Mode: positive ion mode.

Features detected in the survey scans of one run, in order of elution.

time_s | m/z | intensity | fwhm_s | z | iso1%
265 | 786.193 | 3.5e1 | 3 | - | -
265 | 843.117 | 1.6e1 | 4 | - | -
266 | 219.103 | 5.5e1 | 3 | - | -
266 | 664.104 | 2.8e1 | 3 | - | -
266 | 340.053 | 2.5e1 | 3 | - | -
266 | 842.138 | 2.4e1 | 4 | - | -
266 | 559.054 | 2.2e1 | 4 | - | -
267 | 128.954 | 3.0e1 | 12 | - | -
267 | 804.429 | 2.7e1 | 3 | - | -
268 | 565.159 | 4.5e1 | 3 | - | -
268 | 185.987 | 1.5e1 | 4 | - | -
268 | 737.082 | 5.7e1 | 4 | - | -
268 | 111.017 | 2.9e1 | 8 | - | -
268 | 202.088 | 1.7e1 | 2 | - | -
269 | 611.168 | 5.5e1 | 13 | - | -
269 | 158.007 | 1.9e1 | 23 | - | -
269 | 100.510 | 1.0e1 | 7 | - | -
270 | 112.017 | 1.4e1 | 14 | - | -
270 | 102.092 | 2.1e1 | 3 | - | -
271 | 235.182 | 2.2e1 | 5 | - | -
271 | 655.137 | 1.8e1 | 3 | - | -
271 | 331.070 | 1.7e1 | 3 | - | -
271 | 565.158 | 4.5e1 | 5 | - | -
271 | 110.020 | 1.5e1 | 7 | - | -
272 | 579.175 | 4.6e1 | 3 | - | -
272 | 597.177 | 3.4e1 | 4 | - | -
273 | 147.050 | 1.4e1 | 5 | - | -
273 | 711.177 | 1.1e1 | 3 | - | -
273 | 111.984 | 1.0e1 | 6 | - | -
275 | 756.316 | 2.8e1 | 6 | - | -
276 | 112.021 | 1.1e1 | 7 | - | -
276 | 592.186 | 1.0e1 | 3 | - | -
277 | 347.172 | 6.0e1 | 3 | - | -
277 | 582.161 | 5.2e1 | 4 | - | -
277 | 577.166 | 4.1e1 | 7 | - | -
277 | 128.956 | 2.6e1 | 4 | - | -
277 | 342.221 | 4.6e1 | 2 | - | -
277 | 363.150 | 3.2e1 | 3 | - | -
277 | 107.070 | 1.5e1 | 4 | - | -
278 | 481.230 | 3.2e1 | 3 | - | -
